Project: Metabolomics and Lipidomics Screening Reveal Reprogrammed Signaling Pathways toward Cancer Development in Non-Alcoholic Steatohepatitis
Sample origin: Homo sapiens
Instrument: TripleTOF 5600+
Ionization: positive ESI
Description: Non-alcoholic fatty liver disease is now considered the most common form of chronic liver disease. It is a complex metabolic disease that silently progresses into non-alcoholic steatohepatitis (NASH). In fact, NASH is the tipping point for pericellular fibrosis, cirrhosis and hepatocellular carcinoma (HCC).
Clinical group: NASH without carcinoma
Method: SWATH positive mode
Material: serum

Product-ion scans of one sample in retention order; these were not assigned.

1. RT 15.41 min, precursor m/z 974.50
416.2066 97
920.1927 77
953.4701 85
959.4512 85
964.2953 71
964.4818 68
965.4183 100
967.0337 64
967.3353 87
970.9118 86

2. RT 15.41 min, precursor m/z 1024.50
416.2179 100
702.3310 82
946.1851 58
958.1656 55
1003.5228 56
1008.1448 95
1008.5566 85
1009.6071 57
1012.7955 57
1022.7567 70

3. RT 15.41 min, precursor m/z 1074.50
416.2186 78
702.3574 60
1050.6029 79
1051.3252 64
1051.4943 60
1051.6609 70
1054.8673 60
1055.5631 100
1066.3928 61
1071.7861 64

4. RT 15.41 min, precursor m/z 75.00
53.0024 12
57.0576 11
58.0273 5
58.8709 9
59.0485 100
60.0484 7
60.0792 7
61.0341 11
69.0430 33
72.0432 5

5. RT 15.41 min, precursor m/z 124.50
57.0696 8
58.0648 86
59.0479 38
59.0712 23
65.0384 10
72.0811 14
73.0644 15
106.0655 8
118.0858 100
121.0347 10

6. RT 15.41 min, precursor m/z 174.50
73.0629 26
84.9593 17
133.0637 22
135.0436 35
149.0240 77
157.0892 34
158.1523 100
162.1098 26
163.1219 21
170.0999 33

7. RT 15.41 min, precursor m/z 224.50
93.0712 31
149.0246 100
159.0668 36
165.0551 29
177.0552 19
205.1583 46
214.0901 18
214.2530 86
219.1771 24
220.1812 22

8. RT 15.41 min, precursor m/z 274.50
57.0708 4
119.0489 5
149.0244 100
150.0284 12
201.0494 5
205.0880 7
250.2544 4
256.3014 32
257.3036 6
270.2785 4

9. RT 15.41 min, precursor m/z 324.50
98.9829 44
112.8959 22
174.9911 28
251.0033 24
307.2495 39
312.3253 75
313.3303 26
314.3406 100
315.3464 23
317.1186 24

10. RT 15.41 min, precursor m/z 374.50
105.0699 42
119.0491 30
149.0231 27
267.1240 19
268.2623 100
337.2535 19
355.2601 49
356.2721 19
357.2763 29
371.3270 20

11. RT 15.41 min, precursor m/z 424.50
119.0473 30
267.1227 45
355.2605 55
373.2746 51
391.2838 46
393.2791 79
409.1599 98
411.2881 100
412.2890 44
414.2156 37

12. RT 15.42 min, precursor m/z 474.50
184.0730 92
221.0860 29
341.0180 47
411.2896 31
429.0851 71
429.3041 33
445.1133 58
447.3080 97
468.3070 100
469.2870 70

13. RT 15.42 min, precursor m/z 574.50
552.3458 39
556.4052 41
557.1133 47
561.2605 38
562.3212 84
564.3580 84
567.2731 37
567.4304 40
569.3042 51
570.3527 100

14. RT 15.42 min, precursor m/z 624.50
221.0845 14
281.0525 10
355.0680 58
356.0732 16
357.0702 14
610.1824 100
610.3478 13
611.1811 51
612.1821 44
613.1845 18

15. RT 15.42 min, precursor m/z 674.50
280.2625 100
281.2681 19
298.2715 95
299.2756 24
341.0169 21
429.0909 38
654.3759 18
655.3833 19
657.3541 19
672.4268 17

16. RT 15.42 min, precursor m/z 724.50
184.0744 56
409.1648 12
682.4457 17
701.5356 12
702.5433 11
703.5700 100
704.5814 43
705.5623 17
709.4476 11
711.4094 16

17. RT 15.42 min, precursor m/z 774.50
184.0749 44
409.1617 100
410.1631 33
752.4564 31
758.2159 37
759.2610 29
760.5765 41
761.2317 30
761.6146 30
768.5793 43

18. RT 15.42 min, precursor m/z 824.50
415.2866 31
425.1385 100
426.1419 23
429.2470 43
800.4755 27
804.4401 29
806.5612 34
807.5769 46
821.3787 23
822.5447 23

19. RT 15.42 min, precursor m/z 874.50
409.1592 26
425.1402 37
469.2884 31
485.2654 100
486.2731 27
734.3841 22
854.4473 26
858.4692 24
858.9177 23
867.4257 26

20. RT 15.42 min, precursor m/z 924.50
416.2143 34
485.2644 100
486.2636 40
768.3124 31
906.2631 34
907.4772 31
908.4998 35
914.5083 44
915.5856 38
918.4224 36

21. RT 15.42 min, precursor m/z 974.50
416.2188 78
692.3788 80
694.3693 65
712.3500 68
952.4430 91
953.4788 64
958.1525 100
960.3984 94
966.4918 68
970.5512 65

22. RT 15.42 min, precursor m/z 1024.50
416.2233 79
702.3434 78
962.4982 79
1004.5413 87
1004.9115 71
1010.5782 100
1014.7691 68
1019.3417 74
1020.0873 84
1022.5264 77

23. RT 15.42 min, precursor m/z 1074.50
416.2156 86
1052.0763 68
1054.5570 78
1058.7971 71
1061.6025 71
1063.5735 72
1066.7617 71
1067.1216 100
1069.6127 79
1070.2516 64

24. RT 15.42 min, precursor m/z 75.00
53.0005 12
53.0392 7
55.0529 7
57.0566 9
59.0481 100
60.0478 5
60.0799 11
61.0274 11
69.0430 27
70.0669 6

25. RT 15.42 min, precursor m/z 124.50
58.0646 55
59.0476 15
59.0720 24
65.0386 15
72.0806 13
73.0650 14
77.0385 10
118.0850 100
119.0908 12
121.0297 13

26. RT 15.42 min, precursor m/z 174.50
73.0633 22
84.9588 21
105.0685 41
107.0479 25
121.0276 23
133.0660 23
135.0431 60
149.0241 100
158.1535 83
171.1423 22

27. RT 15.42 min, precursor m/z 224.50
91.0553 26
93.0707 26
129.0714 24
149.0245 100
159.0659 42
177.0545 26
205.1606 71
214.2529 93
217.1057 22
219.1768 27

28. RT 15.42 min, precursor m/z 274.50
119.0493 6
121.0302 4
149.0245 100
150.0278 10
201.0459 4
205.0877 6
256.3011 30
257.3021 5
262.2597 4
268.2552 4

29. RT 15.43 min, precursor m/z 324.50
59.0486 26
98.9821 50
112.8960 28
174.9926 30
307.2489 40
312.3231 100
313.3283 24
314.3376 73
315.3433 30
321.1445 22

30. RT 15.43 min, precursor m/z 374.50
105.0685 37
119.0468 25
149.0216 22
268.2613 100
269.2647 24
293.1850 18
302.1844 29
355.2593 38
357.2780 28
371.3219 23

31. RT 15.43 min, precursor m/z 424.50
267.1211 30
355.2578 33
373.2722 34
391.2780 30
393.2784 64
409.1613 80
409.2836 35
411.2871 100
412.2904 46
414.2155 87

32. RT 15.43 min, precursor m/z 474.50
184.0737 100
221.0865 30
341.0193 60
429.0958 34
445.1228 64
446.1200 29
447.3114 28
468.3106 73
469.2991 82
470.3072 30

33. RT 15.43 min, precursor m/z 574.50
112.8948 54
543.1288 54
551.2585 100
553.2548 54
561.2947 67
562.3308 81
564.3520 69
565.3376 59
569.2944 98
570.3582 100

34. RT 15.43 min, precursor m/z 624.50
221.0835 21
281.0515 20
298.2686 12
355.0676 68
356.0719 19
357.0653 21
610.1790 100
611.1794 49
612.1819 45
613.1791 29

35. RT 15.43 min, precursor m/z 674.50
280.2652 98
281.2679 17
298.2732 100
341.0213 28
409.1648 34
429.0899 36
430.0930 35
652.3807 26
660.3541 19
664.3944 19

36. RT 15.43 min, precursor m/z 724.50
184.0721 71
185.0827 22
425.1391 27
683.4687 22
703.5781 100
704.5755 62
706.1176 18
707.4467 22
709.3135 24
722.4503 23

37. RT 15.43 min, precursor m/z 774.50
184.0739 40
409.1627 100
410.1666 39
414.2180 44
425.1342 37
758.2158 64
759.2316 35
760.2236 50
764.3564 52
771.4938 30

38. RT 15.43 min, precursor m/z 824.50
425.1331 100
426.1447 34
427.1480 48
429.2363 56
806.5787 91
807.5631 53
810.6073 43
812.4022 38
818.3657 34
820.5180 35

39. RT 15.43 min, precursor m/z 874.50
425.1332 61
485.2733 100
486.2706 46
676.4047 40
845.3904 35
859.4915 39
860.9578 39
861.4355 45
867.4049 35
872.4072 53

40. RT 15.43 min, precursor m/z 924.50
469.2972 31
485.2624 100
486.2662 29
660.4109 41
870.2460 30
880.2583 33
909.6443 34
915.6034 34
918.4624 35
920.3665 29

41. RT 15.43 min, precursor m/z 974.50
416.2155 75
696.3808 85
702.3393 65
900.1965 65
962.1652 60
968.3717 60
968.6768 84
969.2161 97
972.2353 77
972.6982 100

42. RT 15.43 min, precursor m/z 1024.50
416.2066 80
702.3361 52
1006.0654 80
1006.5985 54
1008.0731 48
1008.5753 100
1009.0598 54
1009.5728 48
1011.3399 54
1015.4490 100

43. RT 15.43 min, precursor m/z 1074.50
416.2195 54
1041.5989 50
1051.1405 100
1052.2938 67
1056.0419 50
1058.3285 50
1058.5353 61
1065.3041 84
1067.5092 67
1068.6029 61

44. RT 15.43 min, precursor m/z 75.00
53.0005 15
53.0367 8
55.0573 4
59.0481 100
60.0459 7
61.0406 9
65.0370 5
69.0439 20
70.0645 10
72.0426 5

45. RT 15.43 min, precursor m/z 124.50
58.0662 59
59.0501 29
59.0726 14
65.0396 11
72.0807 7
73.0651 11
77.0416 7
118.0871 100
119.0910 13
121.0306 7

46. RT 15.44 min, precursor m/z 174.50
105.0699 22
107.0490 22
121.0296 21
133.0664 20
135.0439 43
135.1017 20
149.0249 72
152.1483 20
158.1549 100
162.1100 19

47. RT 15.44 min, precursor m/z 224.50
93.0687 24
149.0240 78
159.0648 29
165.0558 32
175.1509 23
205.1612 67
209.1605 23
214.2530 100
219.1748 34
220.1818 29

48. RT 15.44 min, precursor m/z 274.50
57.0702 4
119.0499 3
149.0229 100
150.0262 15
205.0841 5
250.2529 4
256.2996 26
257.3033 5
262.2528 3
270.2757 3

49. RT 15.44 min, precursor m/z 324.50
98.9832 77
112.8955 49
174.9881 33
252.9956 32
307.2488 41
312.3237 85
313.3313 30
314.3437 100
315.3394 29
317.1150 37

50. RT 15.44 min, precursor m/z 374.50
105.0708 28
119.0499 25
268.2660 100
269.2690 31
293.1919 30
302.1870 44
354.2410 22
355.2629 42
357.2809 36
371.3297 27

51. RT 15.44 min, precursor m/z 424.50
267.1239 19
355.2641 22
376.2605 36
393.2847 39
409.1622 52
409.2803 18
411.2871 77
412.2921 29
414.2152 100
415.2220 31

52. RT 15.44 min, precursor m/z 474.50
184.0740 95
341.0184 100
342.0210 29
411.2885 32
429.0932 57
445.1254 51
447.3114 43
468.3073 63
469.3007 58
470.3034 31

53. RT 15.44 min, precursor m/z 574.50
112.8941 99
511.3326 70
551.3004 70
555.2770 68
560.2980 68
562.3224 95
563.3308 95
564.3422 100
569.2875 88
571.2750 74

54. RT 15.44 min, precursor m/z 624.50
221.0826 18
281.0563 18
355.0694 86
356.0742 20
357.0625 16
610.1838 100
611.1845 79
612.1780 57
612.2895 14
617.4561 16

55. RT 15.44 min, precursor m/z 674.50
221.0837 15
280.2657 100
281.2704 20
298.2760 74
299.2776 17
341.0254 22
355.0746 15
429.0896 24
430.0876 18
653.3452 15

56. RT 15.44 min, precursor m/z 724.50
184.0737 86
280.2579 14
682.4579 15
701.3436 17
701.4016 16
703.5777 100
704.3840 21
704.5749 48
708.4030 20
717.3883 15

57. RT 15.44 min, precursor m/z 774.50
184.0727 35
409.1610 54
414.2180 100
415.2221 25
758.2101 43
759.2289 34
760.5844 27
763.4261 28
764.3538 25
769.3055 27

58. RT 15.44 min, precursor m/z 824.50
425.1355 100
426.1425 19
429.2503 52
806.5761 35
807.3705 22
807.5870 27
810.5880 28
814.5242 25
815.4627 19
821.5358 32

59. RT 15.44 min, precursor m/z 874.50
409.1660 51
416.2141 32
425.1373 71
469.2914 55
485.2662 100
855.4402 46
858.3961 42
862.3278 38
864.1475 35
869.4485 51

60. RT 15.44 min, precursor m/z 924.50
469.2908 27
485.2657 100
486.2724 38
636.4167 25
907.3149 24
908.2729 30
910.2446 22
914.9330 29
915.5592 43
921.5192 32
